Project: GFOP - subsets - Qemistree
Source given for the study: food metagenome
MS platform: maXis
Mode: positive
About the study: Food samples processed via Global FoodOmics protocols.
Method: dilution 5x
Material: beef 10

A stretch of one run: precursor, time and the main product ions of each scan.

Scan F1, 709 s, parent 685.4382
# m/z	abundance
685.4379	100

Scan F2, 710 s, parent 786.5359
# m/z	abundance
664.4610	6
663.4535	12
608.3969	7
607.3943	15
552.3298	5
551.3301	11
495.2664	8
125.0835	34
124.0875	100
123.0925	16

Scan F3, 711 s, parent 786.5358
# m/z	abundance
783.5684	10
664.4631	10
663.4537	11
607.3885	10
551.3314	10
495.2712	9
146.9814	21
125.0828	26
124.0872	100
123.0930	21

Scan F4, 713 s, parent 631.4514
# m/z	abundance
629.5483	4
628.7485	4
565.4730	11
564.4703	41
563.4645	100
563.3895	4
90.9770	5

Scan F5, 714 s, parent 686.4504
# m/z	abundance
686.4502	100
683.4479	4
683.3952	2
671.4484	3
671.1238	5
670.7830	3
533.3331	3
475.2880	4

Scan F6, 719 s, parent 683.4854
# m/z	abundance
681.6008	8
680.5957	17
617.5038	11
616.5002	56
615.4985	100
615.3860	5
554.3731	5
525.3519	5
467.3058	7
447.2896	6

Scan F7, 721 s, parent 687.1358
# m/z	abundance
687.1347	100
685.4370	13
679.4549	1
671.1047	1
670.7862	2
617.5038	3
616.5020	10
615.4954	7
409.2728	1

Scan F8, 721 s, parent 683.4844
# m/z	abundance
681.6085	10
681.4391	9
680.5958	26
617.5106	12
616.5013	48
615.4985	100
496.3254	8
438.2877	10
409.7719	9
175.1347	8

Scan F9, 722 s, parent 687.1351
# m/z	abundance
687.1353	100
685.4329	10
616.5004	5
615.4999	5
467.3074	2
447.3015	2
409.2655	2
389.2441	2
351.2284	1
184.0732	2

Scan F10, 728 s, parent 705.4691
# m/z	abundance
705.4683	100
690.7992	5
690.1346	5
642.5177	7
641.5189	30
475.2868	5

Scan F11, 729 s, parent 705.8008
# m/z	abundance
705.7979	100
690.4573	8
690.1355	5
642.5161	13
641.5142	39
640.5719	4
539.3492	4

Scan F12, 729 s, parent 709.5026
# m/z	abundance
707.1407	17
706.8152	48
706.4754	80
706.4138	11
706.1406	74
705.7976	87
686.8002	14
643.5137	12
642.5183	41
641.5164	100

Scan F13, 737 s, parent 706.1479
# m/z	abundance
706.1463	100
690.1400	3
679.4667	2
642.5147	2
641.5085	7
640.5657	5
389.2595	3

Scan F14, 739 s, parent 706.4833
# m/z	abundance
706.4822	100
690.1226	2
642.5134	2
641.5159	5
244.1672	2

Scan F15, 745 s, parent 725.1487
# m/z	abundance
725.1453	100
710.1508	5
709.8094	7
709.4828	4
706.1421	5
685.4283	11
475.2884	4
423.2832	4

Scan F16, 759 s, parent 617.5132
# m/z	abundance
617.5106	100
615.5741	10
558.0132	14
540.0151	24
477.9908	10
475.9980	10
393.9726	9

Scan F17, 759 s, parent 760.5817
# m/z	abundance
760.5822	14
758.4811	6
757.4897	15
757.3847	3
756.9828	6
646.4891	4
645.4846	6
623.5078	5
185.0746	5
184.0738	100

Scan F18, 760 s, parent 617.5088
# m/z	abundance
617.5056	100
558.0082	13
540.0073	34
477.9919	19
475.9953	16
393.9698	14

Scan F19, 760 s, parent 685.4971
# m/z	abundance
683.4390	5
619.5240	9
618.5111	32
617.5113	100

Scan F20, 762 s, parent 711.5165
# m/z	abundance
645.5347	12
644.5321	47
644.4388	4
643.5287	100
327.2277	4
90.9762	6

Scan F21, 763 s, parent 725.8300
# m/z	abundance
725.8286	100
685.4472	2
438.2881	2

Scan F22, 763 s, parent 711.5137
# m/z	abundance
645.5351	9
644.5299	42
643.5280	100
90.9767	7

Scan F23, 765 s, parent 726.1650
# m/z	abundance
726.1672	100
467.3085	3
117.0911	3

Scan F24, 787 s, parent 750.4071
# m/z	abundance
713.3879	3
712.3823	18
711.3817	51
710.3828	45
709.3804	100
693.3478	1
362.2783	2
361.2730	4
359.2595	3
184.0730	5

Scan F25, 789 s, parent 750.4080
# m/z	abundance
713.3893	4
712.3812	17
711.3789	47
710.3828	46
709.3807	100
694.3574	1
693.3545	2
606.5532	2
361.2738	2
184.0742	4

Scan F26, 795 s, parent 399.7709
# m/z	abundance
357.2323	46
340.2219	27
339.2210	100
331.2146	29
321.2170	18
184.0719	14
163.0163	23
133.9712	12
124.9976	12
115.9637	17
